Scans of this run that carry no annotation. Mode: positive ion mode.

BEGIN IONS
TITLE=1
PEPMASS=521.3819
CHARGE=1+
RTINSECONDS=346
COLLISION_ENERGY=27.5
57.929 2
57.931 5
85.025 2
91.952 10
104.107 4
126.022 6
181.891 3
184.074 9
185.078 4
257.212 11
265.155 2
265.178 13
355.261 3
491.073 2
521.383 100
END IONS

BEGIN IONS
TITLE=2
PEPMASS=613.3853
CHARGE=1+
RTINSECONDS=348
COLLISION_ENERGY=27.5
91.949 29
146.982 100
467.413 21
489.394 17
555.594 11
END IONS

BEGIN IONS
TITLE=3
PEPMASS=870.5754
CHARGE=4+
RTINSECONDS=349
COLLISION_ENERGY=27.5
283.264 9
307.262 6
309.279 100
310.283 16
349.977 4
505.887 5
507.870 5
664.073 5
719.985 5
1029.715 6
1517.535 7
3409.569 7
END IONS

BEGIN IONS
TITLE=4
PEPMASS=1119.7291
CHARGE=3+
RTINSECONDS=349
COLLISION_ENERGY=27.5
283.173 12
300.790 10
309.280 100
310.284 18
401.195 11
485.201 13
782.499 43
2373.016 17
END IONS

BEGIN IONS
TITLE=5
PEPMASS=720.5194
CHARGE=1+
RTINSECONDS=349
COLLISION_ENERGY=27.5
89.060 11
91.949 8
91.955 8
115.948 4
126.022 5
184.074 100
238.279 4
288.040 4
309.279 14
337.252 6
518.199 4
END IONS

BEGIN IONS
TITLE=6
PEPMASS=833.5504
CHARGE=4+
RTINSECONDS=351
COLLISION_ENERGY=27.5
309.279 100
310.283 23
END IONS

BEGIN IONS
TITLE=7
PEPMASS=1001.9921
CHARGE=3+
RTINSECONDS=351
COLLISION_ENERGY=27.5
307.262 11
309.279 100
310.283 13
END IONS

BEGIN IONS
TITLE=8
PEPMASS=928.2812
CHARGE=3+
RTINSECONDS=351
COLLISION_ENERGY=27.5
307.263 17
309.279 100
310.283 12
371.230 4
507.922 4
2768.137 5
END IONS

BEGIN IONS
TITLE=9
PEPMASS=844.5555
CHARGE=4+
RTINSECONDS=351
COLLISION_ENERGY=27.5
309.279 100
310.283 20
END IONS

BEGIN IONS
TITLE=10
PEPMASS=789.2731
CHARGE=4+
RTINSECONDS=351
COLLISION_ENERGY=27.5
283.265 6
309.280 100
310.284 15
END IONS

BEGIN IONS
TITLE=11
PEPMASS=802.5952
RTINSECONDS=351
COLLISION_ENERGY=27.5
89.060 9
91.949 7
91.955 5
184.074 100
309.280 9
END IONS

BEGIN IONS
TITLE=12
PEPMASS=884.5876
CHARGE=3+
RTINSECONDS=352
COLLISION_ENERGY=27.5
184.652 4
240.023 4
299.596 4
307.264 15
309.280 100
310.284 20
420.084 5
425.397 4
457.474 5
555.878 5
1003.316 6
1119.389 7
2261.944 8
2487.675 7
END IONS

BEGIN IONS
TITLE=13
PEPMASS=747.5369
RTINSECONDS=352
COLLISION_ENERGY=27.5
70.947 4
89.060 21
91.954 11
95.086 5
129.054 5
133.086 13
184.074 100
185.077 16
309.279 15
312.680 5
312.718 5
353.972 4
END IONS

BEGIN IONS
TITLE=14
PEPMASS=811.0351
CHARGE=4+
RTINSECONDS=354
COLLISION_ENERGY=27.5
309.279 100
310.283 19
END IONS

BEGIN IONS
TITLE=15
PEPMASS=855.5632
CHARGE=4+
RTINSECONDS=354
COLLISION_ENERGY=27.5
309.279 100
310.283 21
END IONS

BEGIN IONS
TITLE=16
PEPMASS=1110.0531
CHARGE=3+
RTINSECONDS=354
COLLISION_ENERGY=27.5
309.280 100
310.283 24
421.462 10
1216.644 14
1824.042 15
2625.503 15
3322.815 20
END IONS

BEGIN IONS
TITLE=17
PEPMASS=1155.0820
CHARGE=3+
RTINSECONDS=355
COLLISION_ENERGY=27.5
249.510 12
286.786 13
309.280 100
341.538 14
507.692 16
611.106 16
923.577 16
1044.696 19
1246.671 21
END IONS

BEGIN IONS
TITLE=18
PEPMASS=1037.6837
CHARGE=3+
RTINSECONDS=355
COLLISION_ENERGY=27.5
283.264 58
309.280 100
310.284 21
713.735 18
1593.226 19
1711.513 19
END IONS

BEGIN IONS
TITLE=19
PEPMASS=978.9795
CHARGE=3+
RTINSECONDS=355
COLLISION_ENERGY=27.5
272.461 9
273.751 9
283.264 77
284.268 13
309.280 100
310.283 24
351.301 10
432.104 11
505.332 12
672.466 23
1200.083 13
1311.006 16
2474.152 14
2884.857 14
END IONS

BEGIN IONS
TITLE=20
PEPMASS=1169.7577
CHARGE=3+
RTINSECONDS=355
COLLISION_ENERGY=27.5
266.395 10
288.866 9
303.224 9
309.280 100
322.286 11
354.954 12
378.090 11
751.593 13
807.828 13
2700.411 19
END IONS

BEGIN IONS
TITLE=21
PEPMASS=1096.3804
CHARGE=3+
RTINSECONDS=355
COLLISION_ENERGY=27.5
239.643 10
278.635 10
299.379 15
309.279 100
310.283 16
321.699 13
346.872 13
1563.442 23
END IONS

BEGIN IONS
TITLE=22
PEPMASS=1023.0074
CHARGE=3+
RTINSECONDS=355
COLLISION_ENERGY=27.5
213.995 6
229.772 8
283.264 52
284.266 10
309.279 100
310.283 25
311.360 8
323.779 9
444.512 10
518.264 9
1228.405 11
2900.006 13
END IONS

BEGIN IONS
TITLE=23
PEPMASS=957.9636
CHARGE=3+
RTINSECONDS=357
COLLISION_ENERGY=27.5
307.265 11
309.280 100
310.282 14
327.202 4
END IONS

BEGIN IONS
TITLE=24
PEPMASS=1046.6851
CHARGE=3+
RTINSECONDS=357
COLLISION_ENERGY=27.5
309.279 100
310.283 20
END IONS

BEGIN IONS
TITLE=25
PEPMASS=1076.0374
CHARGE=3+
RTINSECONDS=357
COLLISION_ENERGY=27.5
309.280 100
310.284 20
1001.654 4
3208.031 5
END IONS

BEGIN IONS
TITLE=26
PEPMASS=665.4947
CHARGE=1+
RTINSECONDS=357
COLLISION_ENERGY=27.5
53.078 3
73.944 4
91.948 5
91.954 9
168.800 3
172.984 4
184.075 4
409.259 8
481.350 3
665.499 100
END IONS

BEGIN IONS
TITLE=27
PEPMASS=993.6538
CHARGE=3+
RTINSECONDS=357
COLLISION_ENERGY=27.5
217.482 7
226.804 7
252.573 8
275.993 9
283.263 75
284.270 14
309.279 100
310.284 21
804.758 10
823.212 10
996.386 12
1129.228 11
1485.996 11
END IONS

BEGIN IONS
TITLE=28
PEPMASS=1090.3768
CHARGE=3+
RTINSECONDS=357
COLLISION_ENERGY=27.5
309.279 100
310.284 19
493.228 7
533.350 7
689.714 7
1254.000 7
END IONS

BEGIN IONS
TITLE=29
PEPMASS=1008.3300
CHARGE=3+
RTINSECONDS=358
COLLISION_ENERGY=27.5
283.177 7
283.264 61
309.279 100
309.310 9
310.284 25
383.800 7
524.082 8
605.296 9
761.733 10
1189.734 9
1198.401 12
1613.770 10
1853.322 11
1924.210 10
2582.545 10
END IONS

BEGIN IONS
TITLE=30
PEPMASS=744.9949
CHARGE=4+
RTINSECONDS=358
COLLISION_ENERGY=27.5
283.264 7
309.279 100
310.284 16
487.662 5
2119.050 7
END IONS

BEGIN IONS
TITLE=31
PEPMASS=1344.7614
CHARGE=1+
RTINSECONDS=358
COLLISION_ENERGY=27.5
126.055 27
186.076 65
204.088 100
264.269 67
369.095 20
369.149 21
530.961 23
691.853 25
723.983 26
1121.386 27
END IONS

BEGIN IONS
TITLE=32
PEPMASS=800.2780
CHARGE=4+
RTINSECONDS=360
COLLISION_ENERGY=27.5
309.280 100
310.284 17
END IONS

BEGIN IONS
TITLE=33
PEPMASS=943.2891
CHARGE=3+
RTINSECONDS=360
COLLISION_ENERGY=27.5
307.264 11
309.280 100
310.283 12
END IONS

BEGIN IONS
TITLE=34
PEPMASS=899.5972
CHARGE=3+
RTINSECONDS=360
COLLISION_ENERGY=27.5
239.150 5
307.263 9
309.280 100
310.283 18
END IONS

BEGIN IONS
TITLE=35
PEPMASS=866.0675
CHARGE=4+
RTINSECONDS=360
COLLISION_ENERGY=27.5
309.280 100
310.284 20
3346.795 4
END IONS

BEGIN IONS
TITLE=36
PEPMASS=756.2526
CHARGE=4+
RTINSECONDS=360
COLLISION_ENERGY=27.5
283.264 6
309.280 100
310.284 15
543.740 4
640.458 5
698.480 9
937.012 4
2084.656 6
END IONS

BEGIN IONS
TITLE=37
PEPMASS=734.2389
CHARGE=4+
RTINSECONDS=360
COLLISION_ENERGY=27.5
252.773 8
271.590 7
283.264 8
307.263 9
309.279 100
310.283 12
319.787 7
507.874 15
507.939 10
687.678 10
1019.482 11
1357.791 11
1552.208 12
2835.523 12
END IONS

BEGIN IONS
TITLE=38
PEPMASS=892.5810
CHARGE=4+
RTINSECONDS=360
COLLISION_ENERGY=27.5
309.279 100
310.283 21
335.293 7
393.425 8
415.256 8
462.995 8
465.156 7
481.814 7
765.503 9
1427.726 9
2537.183 12
3248.641 11
END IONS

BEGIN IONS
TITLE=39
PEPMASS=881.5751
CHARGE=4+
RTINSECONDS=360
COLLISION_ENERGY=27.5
271.613 6
283.175 8
283.262 6
287.446 6
309.280 100
310.283 25
311.288 7
507.772 10
650.670 10
689.871 8
1492.612 9
3055.495 11
3062.693 10
3269.095 11
END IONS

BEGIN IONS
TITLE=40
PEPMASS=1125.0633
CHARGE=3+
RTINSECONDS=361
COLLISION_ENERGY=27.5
239.062 11
264.267 19
295.074 11
309.280 100
310.284 13
607.891 16
993.740 16
1539.267 20
1647.747 15
2418.461 20
END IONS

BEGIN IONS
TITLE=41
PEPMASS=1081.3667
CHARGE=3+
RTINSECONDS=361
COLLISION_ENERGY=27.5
309.279 100
310.284 15
387.355 11
521.192 13
3126.750 17
END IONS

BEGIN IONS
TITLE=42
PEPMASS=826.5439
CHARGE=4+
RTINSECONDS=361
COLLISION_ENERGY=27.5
226.434 5
253.935 7
283.264 29
309.279 100
310.283 17
317.249 6
507.799 9
545.777 7
696.724 8
710.227 8
711.671 9
1431.332 10
END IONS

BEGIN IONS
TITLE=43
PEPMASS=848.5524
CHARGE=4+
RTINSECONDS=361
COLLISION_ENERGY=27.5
250.683 6
270.856 6
283.264 18
309.280 100
310.284 14
327.201 10
344.058 8
674.590 9
779.901 10
2334.767 11
END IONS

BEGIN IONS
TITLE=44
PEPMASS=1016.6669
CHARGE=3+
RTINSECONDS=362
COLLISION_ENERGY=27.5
309.280 100
310.283 16
END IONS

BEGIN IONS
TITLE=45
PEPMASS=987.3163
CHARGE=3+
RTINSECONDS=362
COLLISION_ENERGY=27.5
309.280 100
310.283 16
END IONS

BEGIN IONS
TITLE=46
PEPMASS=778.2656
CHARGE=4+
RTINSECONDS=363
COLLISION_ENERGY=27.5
309.279 100
310.283 16
END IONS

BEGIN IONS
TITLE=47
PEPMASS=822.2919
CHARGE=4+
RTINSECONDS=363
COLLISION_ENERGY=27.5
309.280 100
310.284 14
639.500 5
763.488 6
END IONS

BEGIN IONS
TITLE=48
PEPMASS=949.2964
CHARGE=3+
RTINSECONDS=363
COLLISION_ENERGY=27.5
239.151 5
265.882 6
283.264 70
284.268 8
309.280 100
310.284 16
437.153 7
444.135 8
2022.382 9
2262.279 12
END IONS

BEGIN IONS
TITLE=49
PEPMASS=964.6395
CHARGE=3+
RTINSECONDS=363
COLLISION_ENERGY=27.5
234.688 5
254.193 7
278.391 7
283.264 80
284.267 15
286.943 6
309.280 100
310.284 19
348.717 7
427.508 7
480.021 6
572.530 7
810.691 8
1114.798 8
END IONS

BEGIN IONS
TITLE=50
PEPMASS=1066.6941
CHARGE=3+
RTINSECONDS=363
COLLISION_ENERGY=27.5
309.280 100
310.282 15
453.666 8
511.436 9
625.235 9
732.099 11
1294.463 12
1372.146 11
1580.290 10
2276.779 11
2425.934 12
END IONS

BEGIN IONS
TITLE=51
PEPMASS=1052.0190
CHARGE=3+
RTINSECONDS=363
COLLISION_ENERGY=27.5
283.264 20
309.280 100
310.284 14
480.861 10
507.777 10
507.955 15
584.150 11
598.573 11
688.120 15
819.919 11
1177.748 11
END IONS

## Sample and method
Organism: Mus musculus
Mass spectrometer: Thermo Q Exactive Orbitrap
Run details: medium: linoleic acid-enriched diet; treatment: vehicle; material: blood plasma; chromatography: Reversed phase; Thermo Acclaim C30 (150 x 2.1mm,3um); diet: LA
Title: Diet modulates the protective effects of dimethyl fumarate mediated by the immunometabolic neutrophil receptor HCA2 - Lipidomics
